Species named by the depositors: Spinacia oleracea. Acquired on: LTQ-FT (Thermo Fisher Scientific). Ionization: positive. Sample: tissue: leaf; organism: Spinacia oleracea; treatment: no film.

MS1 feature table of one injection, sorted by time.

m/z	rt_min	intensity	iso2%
425.280	8.64	8.3e3	-
502.604	8.64	8.3e3	-
154.045	8.73	2.6e4	-
691.059	8.73	1.6e4	-
650.208	8.73	1.5e4	-
614.275	8.73	1.4e4	-
789.775	8.73	1.4e4	-
552.849	8.73	1.2e4	-
921.398	8.73	9.7e3	-
502.590	8.73	9.6e3	-
425.271	8.73	9.6e3	-
1382.070	8.73	9.1e3	-
394.895	8.73	9.0e3	-
460.709	8.73	8.5e3	-
1105.670	8.73	8.1e3	-
377.042	8.75	1.8e4	-
249.206	8.75	8.7e3	-
552.835	8.98	7.2e3	-
614.246	9.01	1.1e4	-
789.745	9.01	9.5e3	-
552.826	9.01	9.2e3	-
502.569	9.01	7.0e3	-
236.184	9.17	9.5e3	-
249.206	9.24	7.2e3	-
691.033	9.31	1.2e4	-
614.255	9.31	1.1e4	-
785.314	9.31	8.8e3	-
789.748	9.31	8.5e3	-
552.831	9.31	8.2e3	-
614.268	9.34	1.1e4	-
789.765	9.37	8.6e3	-
614.283	9.47	1.0e4	-
460.712	9.47	7.3e3	-
350.117	9.50	1.4e4	-
307.083	9.50	9.7e3	-
249.206	9.50	7.4e3	-
691.060	9.54	1.1e4	-
614.274	9.54	1.1e4	-
552.852	9.54	9.6e3	-
460.707	9.54	7.2e3	-
236.184	9.60	8.5e3	-
1140.659	9.70	9.8e3	-
552.858	9.70	7.6e3	-
552.866	9.76	7.1e3	-
789.805	9.76	7.1e3	-
350.117	9.80	1.4e4	-
614.295	9.80	1.1e4	-
691.079	9.80	1.0e4	-
811.920	9.83	2.1e4	-
789.800	9.83	8.4e3	-
394.910	9.83	7.1e3	-
812.421	9.92	8.1e3	-
614.280	10.01	9.2e3	-
1118.725	10.07	1.4e4	-
307.585	10.07	1.3e4	-
810.388	10.11	9.3e3	-
551.854	10.11	7.6e3	-
534.146	10.16	2.2e4	-
614.269	10.16	2.0e4	-
552.845	10.16	1.9e4	-
789.763	10.16	1.7e4	-
150.058	10.16	1.7e4	-
1382.056	10.16	1.6e4	-
1105.655	10.16	1.4e4	-
394.887	10.16	1.4e4	-
394.889	10.16	1.3e4	-
460.707	10.16	1.2e4	-
425.269	10.16	1.2e4	-
425.264	10.16	1.1e4	-
502.587	10.16	1.1e4	-
368.563	10.16	8.6e3	-
368.569	10.16	8.4e3	-
154.046	10.19	2.5e4	-
691.027	10.19	2.0e4	-
614.247	10.19	1.9e4	-
552.826	10.19	1.7e4	-
789.740	10.19	1.6e4	-
394.877	10.19	1.5e4	-
502.570	10.19	1.5e4	-
425.251	10.19	1.3e4	-
368.554	10.19	1.0e4	-
552.838	10.21	1.4e4	-
502.582	10.21	1.1e4	-
425.258	10.21	9.5e3	-
460.696	10.21	9.4e3	-
368.559	10.21	7.7e3	-
691.044	10.24	1.6e4	-
350.117	10.24	1.5e4	-
921.383	10.24	9.3e3	-
153.542	10.27	1.4e4	-
394.882	10.27	8.5e3	-
614.263	10.32	1.5e4	-
460.702	10.32	7.7e3	-
505.111	10.35	2.1e4	-
402.103	10.35	1.4e4	-
153.542	10.35	1.1e4	-
601.125	10.35	1.1e4	-
222.061	10.35	7.9e3	-
210.061	10.38	1.4e4	-
614.276	10.38	1.2e4	-
198.075	10.38	1.2e4	-
404.095	10.38	8.9e3	-
596.121	10.38	7.7e3	-
394.895	10.38	7.3e3	-
787.153	10.41	2.4e4	-
230.990	10.41	1.8e4	-
691.075	10.41	1.4e4	-
614.292	10.41	1.3e4	-
230.989	10.41	1.1e4	-
385.062	10.45	2.1e4	-
883.165	10.45	1.7e4	-
979.181	10.45	1.0e4	-
234.061	10.45	1.0e4	-
502.607	10.45	8.5e3	-
394.910	10.45	7.9e3	-
460.724	10.45	7.7e3	-
425.284	10.45	7.7e3	-
425.289	10.45	7.5e3	-
394.907	10.45	7.4e3	-
210.061	10.48	2.4e4	-
402.088	10.48	2.4e4	-
631.009	10.48	1.5e4	-
193.034	10.48	1.0e4	-
423.018	10.51	2.3e4	-
769.117	10.51	1.8e4	-
198.076	10.51	1.6e4	-
614.283	10.51	1.3e4	-
786.143	10.51	1.3e4	-
552.859	10.51	1.2e4	-
577.089	10.51	9.7e3	-
921.423	10.51	8.5e3	-
425.278	10.51	8.0e3	-
502.598	10.51	7.7e3	-
460.717	10.51	7.6e3	-
394.902	10.51	7.3e3	-
438.981	10.54	2.3e4	-
198.076	10.54	2.2e4	-
542.145	10.54	1.5e4	-
193.035	10.57	7.1e3	-
210.061	10.60	2.2e4	-
198.076	10.60	1.7e4	-
691.059	10.60	1.1e4	-
801.309	10.60	1.0e4	-
789.777	10.60	9.6e3	-
921.398	10.60	7.4e3	-
552.849	10.63	1.0e4	-
425.271	10.63	7.2e3	-
437.973	10.66	1.8e4	-
230.990	10.66	1.5e4	-
409.020	10.66	1.1e4	-
906.431	10.69	2.1e4	-
552.834	10.75	7.2e3	-
350.117	10.92	1.3e4	-
691.068	10.92	1.2e4	-
614.288	10.92	1.2e4	-
502.604	10.92	8.0e3	-
394.905	10.92	7.1e3	-
460.720	10.92	7.0e3	-
921.421	10.98	7.3e3	-
198.076	11.04	2.1e4	-
691.057	11.04	7.6e3	-
350.117	11.10	1.5e4	-
614.296	11.10	1.1e4	-
789.795	11.10	9.6e3	-
552.873	11.16	8.3e3	-
691.073	11.19	8.3e3	-
1140.659	11.41	7.5e3	-
691.083	11.61	1.2e4	-
614.302	11.61	1.0e4	-
789.806	11.61	8.1e3	-
540.947	11.77	1.8e4	-
541.282	11.81	7.2e3	-
551.353	11.90	9.5e3	-
350.117	11.97	1.6e4	-
236.184	11.97	8.3e3	-
551.854	12.10	7.3e3	-
332.134	12.13	1.6e4	-
344.821	12.13	1.2e4	-
691.088	12.16	1.6e4	-
552.875	12.16	1.2e4	-
502.616	12.16	9.2e3	-
460.733	12.16	8.7e3	-
552.898	12.19	2.6e4	-
539.601	12.19	1.1e4	-
394.914	12.19	9.8e3	-
359.740	12.19	9.7e3	-
691.103	12.21	1.9e4	-
308.085	12.21	1.8e4	-
614.317	12.21	1.6e4	-
552.887	12.21	1.6e4	-
1382.139	12.21	1.4e4	-
921.461	12.21	1.0e4	-
153.543	12.21	9.7e3	-
368.595	12.21	9.1e3	-
249.206	12.21	7.7e3	-
425.285	12.21	7.2e3	-
789.831	12.24	9.5e3	-
236.184	12.27	9.8e3	-
691.073	12.29	1.1e4	-
330.060	12.32	2.8e4	-
344.487	12.38	1.1e4	-
1118.724	12.45	1.6e4	-
535.189	12.45	1.0e4	-
405.175	12.48	1.3e4	-
469.354	12.48	8.8e3	-
405.426	12.48	7.4e3	-
489.147	12.51	1.5e4	-
286.104	12.54	2.0e4	-
425.306	12.54	9.7e3	-
691.123	12.58	1.9e4	-
398.202	12.58	1.8e4	-
614.328	12.58	1.7e4	-
691.110	12.58	1.5e4	-
173.128	12.58	1.4e4	-
173.128	12.58	1.4e4	-
552.899	12.58	1.4e4	-
789.843	12.58	1.4e4	-
380.301	12.58	1.2e4	-
552.888	12.58	1.0e4	-
394.932	12.58	9.9e3	-
460.749	12.58	9.8e3	-
394.926	12.58	9.8e3	-
502.635	12.58	9.6e3	-
236.184	12.58	9.4e3	-
812.420	12.58	8.0e3	-
346.055	12.61	2.1e4	-
614.319	12.61	1.5e4	-
1232.793	12.61	1.3e4	-
1382.164	12.61	1.1e4	-
502.627	12.61	9.1e3	-
132.102	12.61	7.9e3	-
614.310	12.64	2.2e4	-
552.880	12.64	2.0e4	-
789.819	12.64	1.9e4	-
921.449	12.64	1.4e4	-
1105.729	12.64	1.4e4	-
460.735	12.64	1.3e4	-
502.619	12.64	1.3e4	-
425.294	12.64	1.3e4	-
269.801	12.64	7.1e3	-
540.613	12.70	2.5e4	-
434.214	12.73	2.1e4	-
348.071	12.73	1.6e4	-
1119.727	12.76	1.1e4	-
404.924	12.79	1.9e4	-
350.117	12.79	1.7e4	-
696.235	12.82	2.0e4	-
223.108	12.82	1.6e4	-
394.930	12.82	8.7e3	-
309.998	12.82	7.0e3	-
405.175	12.85	1.4e4	-
812.421	12.88	7.4e3	-
394.903	12.91	1.0e4	-
612.209	12.91	9.6e3	-
610.212	12.91	8.7e3	-
539.601	12.91	8.3e3	-
648.271	12.94	2.1e4	-
646.256	12.94	1.6e4	-
818.293	12.94	1.4e4	-
132.102	12.94	1.1e4	-
425.284	12.94	1.0e4	-
173.128	12.97	2.6e4	-
552.892	12.97	2.5e4	-
789.832	12.97	2.4e4	-
173.129	12.97	2.0e4	-
460.744	12.97	1.8e4	-
1105.751	12.97	1.8e4	-
921.463	12.97	1.7e4	-
1232.793	12.97	1.5e4	-
614.297	13.00	2.7e4	-
691.090	13.00	2.2e4	-
552.874	13.00	1.9e4	-
380.301	13.00	1.3e4	-
460.731	13.00	1.3e4	-
345.547	13.00	7.0e3	-
614.309	13.02	2.1e4	-
789.817	13.02	1.9e4	-
460.737	13.02	1.3e4	-
502.611	13.05	1.6e4	-
425.288	13.05	1.6e4	-
425.298	13.05	1.2e4	-
394.920	13.05	1.1e4	-
268.108	13.05	7.3e3	-
552.868	13.08	2.5e4	-
394.910	13.08	1.9e4	-
269.101	13.08	1.9e4	-
460.726	13.08	1.6e4	-
921.430	13.08	1.5e4	-
368.581	13.08	1.2e4	-
364.065	13.08	1.1e4	-
325.219	13.08	7.3e3	-
134.053	13.10	1.7e4	-
614.280	13.10	1.4e4	-
394.895	13.10	1.3e4	-
552.854	13.10	1.0e4	-
614.289	13.13	1.4e4	-
394.904	13.13	1.1e4	-
1139.656	13.15	1.2e4	-
570.438	13.21	9.6e3	-
540.947	13.24	2.2e4	-
447.390	13.24	1.3e4	-
447.189	13.24	1.1e4	-
551.353	13.24	9.7e3	-
570.237	13.24	7.7e3	-
570.638	13.24	7.4e3	-
558.986	13.27	8.5e3	-
541.282	13.27	8.4e3	-
447.590	13.27	7.9e3	-
1382.098	13.30	7.1e3	-
691.051	13.37	1.2e4	-
614.269	13.37	1.2e4	-
394.892	13.37	8.5e3	-
921.445	13.43	7.9e3	-
350.117	13.45	1.8e4	-
691.084	13.45	1.5e4	-
552.877	13.45	1.2e4	-
460.733	13.45	7.9e3	-
425.291	13.45	7.6e3	-
691.063	13.48	1.4e4	-
789.782	13.48	1.1e4	-
425.277	13.48	8.6e3	-
441.387	13.48	8.2e3	-
587.744	13.51	8.5e3	-
394.916	13.51	8.0e3	-
502.620	13.51	7.6e3	-
699.161	13.54	1.9e4	-
551.352	13.54	1.1e4	-
416.119	13.58	1.4e4	-
1105.731	13.58	9.1e3	-
344.134	13.61	1.7e4	-
469.354	13.61	1.1e4	-
541.282	13.61	8.7e3	-
325.140	13.64	2.8e4	-
552.884	13.64	1.0e4	-
614.316	13.67	1.2e4	-
691.104	13.67	1.2e4	-
1123.680	13.67	8.3e3	-
308.001	13.67	7.7e3	-
418.135	13.70	1.9e4	-
921.472	13.73	1.1e4	-
368.600	13.73	7.0e3	-
199.192	13.76	2.8e4	-
650.445	13.76	2.6e4	-
614.331	13.76	2.0e4	-
552.899	13.76	1.9e4	-
789.845	13.76	1.7e4	-
394.932	13.76	1.4e4	-
425.308	13.76	1.3e4	-
502.636	13.76	1.2e4	-
394.928	13.76	1.1e4	-
447.992	13.76	1.1e4	-
460.752	13.79	1.4e4	-
1382.184	13.79	1.1e4	-
691.121	13.82	2.2e4	-
350.117	13.82	1.9e4	-
627.115	13.82	1.8e4	-
548.977	13.82	9.7e3	-
627.402	13.82	9.2e3	-
394.171	13.82	7.4e3	-
540.948	13.85	2.2e4	-
538.128	13.85	1.5e4	-
548.852	13.85	1.3e4	-
425.310	13.85	9.2e3	-
691.133	13.88	1.4e4	-
394.941	13.88	8.2e3	-
385.171	13.88	7.4e3	-
447.791	13.91	9.6e3	-
502.639	13.91	8.7e3	-
626.972	13.94	1.8e4	-
731.800	13.94	1.5e4	-
626.828	13.94	1.1e4	-
627.258	13.94	1.0e4	-
350.117	13.97	2.0e4	-
731.300	13.97	2.0e4	-
614.316	13.97	1.6e4	-
691.103	13.97	1.6e4	-
552.885	13.97	1.4e4	-
789.828	13.97	1.3e4	-
236.184	13.97	1.1e4	-
502.624	13.97	1.0e4	-
460.740	13.97	9.4e3	-
425.299	13.97	9.1e3	-
731.132	13.97	8.8e3	-
368.593	13.97	7.1e3	-
430.192	14.01	7.4e3	-
334.161	14.04	1.8e4	-
478.138	14.07	2.6e4	-
614.335	14.07	1.3e4	-
424.182	14.07	1.1e4	-
552.902	14.07	1.1e4	-
249.206	14.07	7.2e3	-
691.093	14.16	1.6e4	-
614.307	14.16	1.6e4	-
789.818	14.16	1.3e4	-
552.878	14.16	1.3e4	-
394.916	14.16	1.1e4	-
425.293	14.16	9.6e3	-
502.617	14.16	9.5e3	-
460.734	14.16	8.7e3	-
168.102	14.19	2.5e4	-
